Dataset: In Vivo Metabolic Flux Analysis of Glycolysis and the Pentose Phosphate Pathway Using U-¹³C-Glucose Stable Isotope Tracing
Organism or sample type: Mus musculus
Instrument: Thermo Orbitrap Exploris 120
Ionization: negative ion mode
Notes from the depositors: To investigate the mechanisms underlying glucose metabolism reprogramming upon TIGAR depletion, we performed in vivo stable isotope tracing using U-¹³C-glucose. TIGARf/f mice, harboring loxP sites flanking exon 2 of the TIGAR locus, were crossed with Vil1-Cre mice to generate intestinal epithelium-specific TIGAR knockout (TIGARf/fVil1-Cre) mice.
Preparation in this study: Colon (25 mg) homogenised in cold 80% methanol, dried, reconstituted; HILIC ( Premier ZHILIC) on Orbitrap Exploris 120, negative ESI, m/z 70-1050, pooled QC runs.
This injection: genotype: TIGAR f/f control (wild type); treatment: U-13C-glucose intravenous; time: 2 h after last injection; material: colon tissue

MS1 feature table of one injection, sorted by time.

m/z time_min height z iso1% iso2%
197.057 5.20 2.6e5 - - -
323.996 5.20 2.6e5 - - -
124.007 5.20 2.5e5 - - -
726.996 5.20 2.4e5 1 56 -
668.131 5.20 2.4e5 - - -
635.142 5.20 1.7e6 1 27 26
111.009 5.20 1.6e6 - - -
328.059 5.20 1.5e6 1 19 9
128.035 5.20 1.3e6 1 11 -
147.030 5.20 9.2e5 1 11 -
574.156 5.20 5.4e5 - - -
404.007 5.20 5.4e5 1 16 -
275.099 5.20 3.3e5 - - -
73.791 5.20 2.4e5 - - -
133.014 5.21 9.6e5 - - -
228.099 5.21 2.5e5 - - -
976.163 5.21 2.3e5 1 73 87
307.075 5.21 2.1e6 - - -
87.009 5.21 1.9e6 1 9 -
613.160 5.21 1.1e6 1 44 18
310.079 5.21 6.8e5 - - -
76.520 5.21 5.0e5 - - -
290.034 5.21 4.5e5 - - -
112.012 5.21 2.9e5 - - -
146.046 5.21 2.5e5 - - -
276.102 5.21 2.4e5 - - -
160.007 5.21 1.6e6 - - -
177.034 5.21 1.2e6 - - -
210.088 5.21 8.6e5 1 19 -
326.995 5.21 7.3e5 - - -
179.046 5.21 6.5e5 - - -
672.082 5.21 4.4e5 - - -
413.081 5.21 3.9e5 - - -
572.232 5.21 3.4e5 1 39 -
74.025 5.21 3.3e5 - - -
234.949 5.21 2.7e5 - - -
203.087 5.22 1.5e6 - - -
179.056 5.22 1.0e6 - - -
201.071 5.22 8.0e5 - - -
691.095 5.22 2.6e5 - - -
143.046 5.22 1.1e6 - - -
270.082 5.22 4.8e5 - - -
89.024 5.23 1.5e6 - - -
614.135 5.23 1.4e6 1 27 15
129.019 5.23 1.2e6 - - -
112.052 5.23 1.1e6 - - -
72.571 5.23 7.8e5 - - -
347.053 5.23 7.2e5 - - -
675.122 5.23 7.0e5 1 47 -
134.047 5.23 5.9e5 - - -
658.157 5.23 5.4e5 1 52 -
366.997 5.23 3.5e5 - - -
617.145 5.23 2.3e5 1 44 -
351.072 5.23 1.1e6 1 30 -
350.069 5.23 9.0e5 - - -
710.057 5.23 5.5e5 1 42 -
1017.142 5.23 2.8e5 - - -
697.132 5.23 2.4e5 - - -
349.066 5.24 1.3e6 - - -
161.046 5.24 1.2e6 1 12 10
538.083 5.24 4.5e5 - - -
709.059 5.24 4.5e5 - - -
99.045 5.24 3.2e5 - - -
665.139 5.24 2.5e5 - - -
85.029 5.24 1.1e6 - - -
461.997 5.24 4.5e5 - - -
443.987 5.24 3.6e5 - - -
428.059 5.25 4.5e5 - - -
216.854 5.25 8.4e5 - - -
424.033 5.25 2.6e5 - - -
462.994 5.25 6.4e5 - - -
195.906 5.26 5.3e5 1 16 -
231.099 5.26 2.7e5 - - -
304.079 5.26 6.4e5 1 12 -
403.556 5.27 2.1e6 2 28 -
112.052 5.27 1.2e6 - - -
191.984 5.27 6.8e5 - - -
178.884 5.27 5.6e5 - - -
808.119 5.28 7.9e5 1 33 15
197.895 5.28 4.7e5 - - -
719.019 5.28 4.5e5 1 33 17
969.185 5.28 4.0e5 1 61 -
335.075 5.28 3.1e5 - - -
1009.165 5.28 3.0e5 1 51 27
425.081 5.28 2.8e5 - - -
562.036 5.28 2.5e5 1 23 -
684.084 5.28 2.4e5 1 25 -
545.071 5.29 7.1e5 1 33 -
73.567 5.29 4.0e5 - - -
71.014 5.29 5.9e5 - - -
544.067 5.29 5.5e5 - - -
667.119 5.29 4.6e5 1 25 -
129.039 5.30 4.7e5 - - -
227.924 5.30 3.6e5 - - -
652.046 5.30 3.3e5 - - -
190.952 5.30 1.4e6 - - -
100.934 5.30 9.4e5 - - -
149.056 5.30 6.3e5 - - -
796.077 5.30 5.0e5 1 33 -
130.042 5.30 4.9e5 - - -
194.900 5.30 1.3e6 - - -
809.155 5.30 4.5e5 - - -
943.004 5.30 3.9e5 1 42 -
212.909 5.30 3.4e5 - - -
253.050 5.30 2.9e5 - - -
195.051 5.31 1.7e6 1 11 -
188.963 5.31 1.4e6 - - -
211.911 5.31 1.3e6 - - -
225.062 5.31 1.1e6 - - -
179.884 5.31 1.1e6 - - -
180.900 5.31 9.0e5 - - -
104.063 5.31 8.2e5 - - -
218.067 5.31 7.7e5 - - -
198.893 5.31 7.5e5 - - -
222.978 5.31 7.0e5 - - -
208.916 5.31 6.6e5 - - -
173.009 5.31 6.4e5 1 17 -
176.890 5.31 5.5e5 - - -
298.024 5.31 4.6e5 - - -
866.074 5.31 4.5e5 1 66 46
865.074 5.31 4.1e5 - - -
135.030 5.31 3.9e5 - - -
615.154 5.31 3.4e5 1 29 -
96.970 5.31 3.1e5 - - -
273.120 5.31 3.1e5 - - -
313.958 5.31 2.8e5 - - -
184.970 5.31 2.7e5 - - -
200.056 5.31 2.7e5 - - -
288.059 5.31 2.5e5 - - -
120.032 5.31 2.5e5 - - -
83.014 5.31 2.3e5 - - -
129.019 5.31 1.3e6 1 15 -
101.024 5.31 4.8e5 - - -
175.025 5.31 3.8e5 - - -
221.077 5.31 3.6e5 - - -
282.038 5.31 3.5e5 - - -
382.870 5.31 3.3e5 - - -
376.927 5.31 3.0e5 - - -
180.883 5.31 2.8e5 - - -
219.070 5.31 2.6e5 - - -
285.049 5.31 2.4e5 - - -
104.063 5.32 1.5e6 - - -
446.142 5.32 1.2e6 1 29 -
262.985 5.32 9.0e5 - - -
131.045 5.32 8.9e5 - - -
290.034 5.32 8.1e5 - - -
314.956 5.32 7.5e5 - - -
244.974 5.32 3.6e5 - - -
342.911 5.32 3.5e5 - - -
293.179 5.32 3.3e5 - - -
280.021 5.32 2.9e5 - - -
316.084 5.32 2.8e5 - - -
99.009 5.32 2.8e5 - - -
87.009 5.32 1.7e6 1 8 -
350.016 5.32 1.7e6 1 36 25
245.971 5.32 1.5e6 1 22 -
165.960 5.32 1.1e6 - - -
261.987 5.32 9.1e5 1 27 43
281.984 5.32 7.8e5 - - -
243.976 5.32 7.1e5 - - -
315.081 5.32 6.9e5 - - -
227.961 5.32 5.5e5 - - -
338.989 5.32 5.3e5 - - -
165.040 5.32 5.2e5 - - -
184.971 5.32 5.0e5 - - -
139.981 5.32 3.6e5 - - -
353.020 5.32 2.6e5 - - -
339.200 5.32 2.3e5 - - -
105.066 5.33 3.6e5 - - -
408.976 5.33 3.4e5 - - -
96.969 5.33 3.2e5 - - -
74.025 5.33 2.7e5 - - -
246.971 5.33 2.6e5 - - -
476.011 5.33 6.4e5 - - -
442.073 5.33 5.7e5 - - -
407.013 5.33 5.3e5 - - -
936.147 5.33 4.1e5 1 59 -
168.028 5.33 3.4e5 - - -
580.122 5.34 2.2e6 1 35 -
477.009 5.34 1.8e6 1 17 -
133.014 5.34 1.4e6 - - -
112.012 5.34 8.9e5 - - -
134.036 5.34 8.7e5 - - -
241.012 5.34 8.5e5 - - -
620.101 5.34 7.0e5 - - -
541.118 5.34 5.9e5 - - -
279.058 5.34 5.8e5 - - -
99.926 5.34 5.5e5 - - -
92.034 5.34 3.5e5 - - -
553.941 5.34 3.5e5 - - -
608.150 5.34 3.2e5 - - -
273.344 5.34 3.0e5 - - -
194.030 5.34 2.9e5 - - -
134.018 5.34 2.8e5 - - -
426.987 5.34 1.0e6 - - -
314.019 5.34 8.6e5 - - -
336.001 5.34 7.6e5 - - -
75.009 5.34 7.5e5 - - -
335.003 5.34 7.3e5 - - -
751.055 5.34 3.5e5 1 53 -
